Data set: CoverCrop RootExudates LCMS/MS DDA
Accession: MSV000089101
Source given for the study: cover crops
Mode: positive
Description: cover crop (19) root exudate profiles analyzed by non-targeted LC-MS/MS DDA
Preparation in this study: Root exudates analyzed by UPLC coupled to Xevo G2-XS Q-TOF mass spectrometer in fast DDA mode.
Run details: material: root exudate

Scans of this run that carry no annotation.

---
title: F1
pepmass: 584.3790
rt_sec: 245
ms2:
- [227.181, 69]
- [228.170, 46]
- [269.093, 56]
- [280.052, 81]
- [284.133, 73]
- [299.064, 48]
- [310.113, 59]
- [337.213, 70]
- [437.109, 65]
- [453.342, 74]
- [467.337, 59]
- [470.384, 55]
- [488.302, 100]
- [541.281, 56]
- [556.267, 48]
- [566.385, 81]
- [566.406, 68]
- [568.292, 59]

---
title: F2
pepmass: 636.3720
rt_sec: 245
ms2:
- [129.023, 61]
- [219.098, 49]
- [232.091, 40]
- [255.071, 50]
- [304.170, 53]
- [315.145, 44]
- [317.135, 43]
- [408.212, 39]
- [418.219, 47]
- [461.155, 78]
- [461.199, 75]
- [551.139, 53]
- [600.788, 40]
- [606.380, 100]
- [606.402, 40]
- [607.375, 43]
- [618.362, 61]
- [627.752, 76]

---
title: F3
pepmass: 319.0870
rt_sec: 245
ms2:
- [69.044, 33]
- [163.064, 25]
- [185.082, 32]
- [187.080, 58]
- [188.162, 25]
- [189.160, 30]
- [201.080, 100]
- [203.080, 63]
- [203.118, 32]
- [204.079, 32]
- [214.146, 64]
- [221.037, 79]
- [221.049, 33]
- [229.137, 28]
- [237.124, 60]
- [238.145, 30]
- [283.134, 28]
- [302.241, 40]

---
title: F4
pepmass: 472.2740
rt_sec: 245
ms2:
- [100.078, 30]
- [114.091, 68]
- [150.093, 10]
- [159.004, 20]
- [210.147, 13]
- [219.172, 12]
- [223.155, 14]
- [228.159, 100]
- [229.170, 12]
- [242.136, 13]
- [245.185, 17]
- [321.066, 12]
- [337.205, 9]
- [337.221, 12]
- [348.221, 16]
- [355.224, 12]
- [375.100, 11]
- [472.274, 18]

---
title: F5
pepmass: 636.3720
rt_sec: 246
ms2:
- [93.057, 82]
- [136.086, 65]
- [256.067, 100]
- [260.095, 64]
- [344.229, 46]
- [389.311, 54]
- [418.129, 81]
- [424.240, 76]
- [466.138, 45]
- [494.345, 77]
- [499.276, 55]
- [533.313, 57]
- [553.268, 64]
- [563.281, 49]
- [572.388, 64]
- [573.744, 49]
- [601.338, 59]
- [618.381, 97]

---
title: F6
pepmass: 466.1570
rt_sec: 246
ms2:
- [137.065, 20]
- [140.072, 15]
- [144.114, 25]
- [182.075, 16]
- [182.083, 30]
- [184.078, 16]
- [202.123, 53]
- [231.096, 22]
- [231.106, 46]
- [244.210, 16]
- [248.130, 100]
- [265.112, 22]
- [303.134, 19]
- [306.170, 16]
- [317.153, 30]
- [327.139, 20]
- [328.121, 17]
- [328.145, 24]

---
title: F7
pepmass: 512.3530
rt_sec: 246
ms2:
- [114.090, 100]
- [121.052, 21]
- [166.125, 29]
- [214.161, 27]
- [227.185, 48]
- [255.206, 71]
- [255.218, 39]
- [256.215, 38]
- [272.230, 62]
- [285.162, 35]
- [341.245, 35]
- [347.139, 24]
- [382.271, 24]
- [383.269, 25]
- [454.322, 35]
- [466.249, 27]
- [494.366, 34]
- [495.359, 65]

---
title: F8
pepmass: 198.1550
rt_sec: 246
ms2:
- [77.037, 19]
- [79.052, 18]
- [79.057, 22]
- [81.070, 54]
- [91.054, 21]
- [115.055, 26]
- [116.110, 20]
- [116.974, 29]
- [117.946, 100]
- [130.062, 32]
- [141.075, 20]
- [142.077, 21]
- [145.097, 32]
- [163.027, 21]
- [168.082, 21]
- [181.099, 32]
- [182.091, 29]
- [196.110, 57]

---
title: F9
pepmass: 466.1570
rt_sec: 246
ms2:
- [142.080, 18]
- [142.089, 59]
- [189.088, 25]
- [202.124, 35]
- [210.084, 32]
- [227.180, 25]
- [230.112, 22]
- [231.100, 35]
- [231.109, 20]
- [248.126, 100]
- [249.151, 26]
- [255.177, 18]
- [257.134, 19]
- [268.132, 18]
- [274.079, 20]
- [317.144, 18]
- [318.132, 46]
- [328.123, 26]

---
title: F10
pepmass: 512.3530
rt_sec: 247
ms2:
- [114.091, 45]
- [126.061, 17]
- [142.086, 18]
- [149.021, 17]
- [184.136, 22]
- [196.173, 22]
- [210.160, 28]
- [241.159, 18]
- [255.201, 23]
- [255.211, 23]
- [287.141, 19]
- [365.150, 30]
- [368.290, 100]
- [382.265, 33]
- [382.284, 31]
- [385.335, 17]
- [396.656, 24]
- [413.816, 18]

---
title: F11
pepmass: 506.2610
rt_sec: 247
ms2:
- [114.099, 78]
- [141.112, 49]
- [143.074, 51]
- [145.051, 55]
- [200.137, 43]
- [279.136, 46]
- [285.107, 100]
- [287.081, 45]
- [326.934, 52]
- [363.156, 70]
- [376.939, 39]
- [379.282, 39]
- [393.278, 40]
- [407.265, 46]
- [428.214, 57]
- [461.207, 51]
- [488.230, 68]
- [488.279, 89]

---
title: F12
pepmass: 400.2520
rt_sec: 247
ms2:
- [114.088, 29]
- [114.095, 100]
- [142.117, 27]
- [142.126, 58]
- [143.079, 16]
- [151.079, 28]
- [196.179, 21]
- [210.149, 17]
- [214.144, 22]
- [214.158, 18]
- [227.173, 18]
- [228.171, 20]
- [256.222, 28]
- [296.213, 28]
- [341.241, 22]
- [347.194, 25]
- [382.225, 26]
- [382.283, 17]

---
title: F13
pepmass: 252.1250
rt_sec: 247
ms2:
- [79.056, 6]
- [83.020, 6]
- [93.070, 8]
- [110.044, 5]
- [120.085, 8]
- [127.072, 100]
- [127.080, 33]
- [145.106, 6]
- [152.068, 7]
- [153.069, 13]
- [158.100, 6]
- [169.054, 7]
- [169.090, 12]
- [170.085, 6]
- [179.126, 9]
- [188.131, 6]
- [189.137, 12]
- [234.189, 8]

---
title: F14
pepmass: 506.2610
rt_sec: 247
ms2:
- [84.089, 67]
- [171.099, 84]
- [177.116, 61]
- [234.098, 61]
- [261.152, 64]
- [285.191, 90]
- [311.156, 58]
- [332.209, 100]
- [361.152, 63]
- [368.185, 81]
- [393.271, 90]
- [407.295, 61]
- [409.166, 73]
- [426.007, 73]
- [445.215, 61]
- [475.308, 73]
- [477.368, 67]
- [492.233, 58]

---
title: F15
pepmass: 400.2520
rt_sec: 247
ms2:
- [100.111, 37]
- [112.117, 29]
- [114.091, 100]
- [115.100, 17]
- [142.115, 15]
- [142.122, 41]
- [142.128, 46]
- [159.151, 15]
- [188.113, 15]
- [197.179, 17]
- [209.162, 18]
- [210.148, 39]
- [214.142, 35]
- [228.162, 32]
- [255.206, 23]
- [294.143, 16]
- [341.245, 22]
- [347.141, 32]

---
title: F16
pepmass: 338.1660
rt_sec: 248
ms2:
- [107.050, 18]
- [107.055, 4]
- [132.064, 11]
- [132.073, 5]
- [214.144, 100]
- [215.149, 8]
- [320.189, 8]

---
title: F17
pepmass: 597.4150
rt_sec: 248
ms2:
- [210.149, 15]
- [244.203, 13]
- [337.225, 13]
- [354.237, 19]
- [354.251, 13]
- [368.063, 9]
- [397.726, 7]
- [453.350, 6]
- [454.344, 11]
- [470.361, 11]
- [470.373, 28]
- [509.184, 8]
- [522.193, 7]
- [579.424, 8]
- [580.407, 100]
- [581.402, 12]
- [581.421, 14]
- [597.421, 55]

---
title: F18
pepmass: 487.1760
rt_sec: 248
ms2:
- [107.050, 44]
- [147.120, 39]
- [154.121, 53]
- [198.050, 66]
- [202.085, 39]
- [219.085, 84]
- [245.063, 48]
- [246.145, 42]
- [257.078, 46]
- [347.689, 45]
- [373.240, 46]
- [383.117, 38]
- [413.163, 43]
- [420.219, 81]
- [444.179, 55]
- [456.194, 100]
- [464.672, 48]
- [470.308, 50]

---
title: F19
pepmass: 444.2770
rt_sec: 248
ms2:
- [100.115, 8]
- [112.110, 9]
- [114.095, 13]
- [121.099, 7]
- [166.127, 7]
- [178.122, 36]
- [184.134, 61]
- [185.147, 7]
- [196.139, 15]
- [206.126, 7]
- [214.143, 100]
- [215.145, 13]
- [232.156, 94]
- [233.153, 10]
- [244.153, 26]
- [257.086, 7]
- [362.989, 6]
- [409.115, 9]

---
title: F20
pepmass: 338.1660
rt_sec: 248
ms2:
- [107.050, 20]
- [114.055, 5]
- [132.066, 17]
- [214.143, 100]
- [215.148, 7]
- [320.188, 4]

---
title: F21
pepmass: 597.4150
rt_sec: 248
ms2:
- [129.061, 10]
- [192.068, 11]
- [210.150, 14]
- [226.192, 11]
- [228.159, 30]
- [244.209, 10]
- [336.221, 10]
- [354.242, 35]
- [453.346, 31]
- [455.362, 13]
- [463.160, 11]
- [468.312, 16]
- [470.364, 13]
- [510.185, 9]
- [572.285, 9]
- [579.416, 20]
- [580.403, 100]
- [581.415, 11]

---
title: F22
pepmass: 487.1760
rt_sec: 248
ms2:
- [126.014, 100]
- [144.104, 60]
- [159.070, 48]
- [171.122, 51]
- [196.130, 49]
- [198.006, 45]
- [211.123, 52]
- [214.147, 63]
- [234.120, 51]
- [235.140, 49]
- [255.134, 96]
- [288.148, 46]
- [304.169, 44]
- [339.283, 62]
- [341.124, 57]
- [362.116, 45]
- [364.218, 74]
- [414.234, 52]

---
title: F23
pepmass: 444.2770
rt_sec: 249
ms2:
- [114.093, 5]
- [127.081, 5]
- [132.066, 6]
- [178.123, 62]
- [184.132, 47]
- [184.139, 18]
- [185.133, 13]
- [195.120, 5]
- [214.142, 67]
- [215.143, 7]
- [232.154, 100]
- [244.151, 8]
- [244.161, 6]
- [245.157, 6]
- [306.151, 6]
- [321.104, 4]
- [328.981, 5]
- [374.063, 4]

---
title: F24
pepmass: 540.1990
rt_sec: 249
ms2:
- [135.081, 4]
- [223.070, 9]
- [251.065, 21]
- [251.075, 9]
- [305.111, 4]
- [351.156, 6]
- [468.179, 4]
- [486.187, 100]
- [487.191, 23]
- [504.198, 4]

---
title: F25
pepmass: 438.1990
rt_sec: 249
ms2:
- [100.039, 15]
- [100.111, 29]
- [114.096, 23]
- [166.120, 17]
- [166.128, 14]
- [182.121, 49]
- [184.137, 57]
- [210.149, 29]
- [240.174, 15]
- [250.147, 18]
- [258.169, 20]
- [295.200, 100]
- [295.212, 34]
- [309.185, 50]
- [319.053, 14]
- [340.251, 47]
- [341.244, 15]
- [420.223, 22]

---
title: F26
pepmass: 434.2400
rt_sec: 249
ms2:
- [84.084, 83]
- [112.113, 23]
- [114.087, 43]
- [114.095, 41]
- [127.036, 25]
- [144.094, 49]
- [144.103, 99]
- [187.061, 30]
- [209.171, 100]
- [226.190, 35]
- [226.202, 33]
- [248.138, 21]
- [288.152, 73]
- [322.241, 42]
- [322.255, 50]
- [352.185, 39]
- [364.119, 26]
- [392.180, 27]

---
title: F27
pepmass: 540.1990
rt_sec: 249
ms2:
- [223.070, 9]
- [251.067, 23]
- [305.110, 3]
- [351.156, 3]
- [486.187, 100]
- [487.188, 18]
- [487.213, 4]

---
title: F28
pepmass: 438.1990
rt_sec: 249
ms2:
- [112.112, 48]
- [114.094, 64]
- [140.083, 25]
- [154.126, 24]
- [183.148, 26]
- [184.130, 22]
- [184.138, 27]
- [210.148, 22]
- [227.172, 29]
- [295.197, 100]
- [295.211, 91]
- [321.182, 31]
- [337.194, 25]
- [340.245, 35]
- [341.246, 25]
- [402.188, 29]
- [420.213, 34]
- [421.238, 24]

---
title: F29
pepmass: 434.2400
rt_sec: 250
ms2:
- [84.077, 27]
- [84.083, 55]
- [114.092, 20]
- [136.055, 15]
- [144.099, 52]
- [144.107, 25]
- [187.062, 16]
- [209.164, 43]
- [244.081, 16]
- [265.098, 19]
- [270.060, 16]
- [270.134, 15]
- [270.145, 18]
- [275.112, 19]
- [286.202, 29]
- [288.145, 100]
- [322.251, 64]
- [339.282, 35]

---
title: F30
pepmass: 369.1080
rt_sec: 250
ms2:
- [107.047, 55]
- [112.118, 31]
- [114.094, 43]
- [123.084, 36]
- [133.075, 45]
- [138.133, 32]
- [154.122, 31]
- [179.141, 32]
- [199.119, 45]
- [205.072, 36]
- [227.156, 37]
- [235.083, 96]
- [244.155, 60]
- [245.160, 100]
- [253.232, 88]
- [265.082, 38]
- [287.107, 41]
- [295.102, 41]
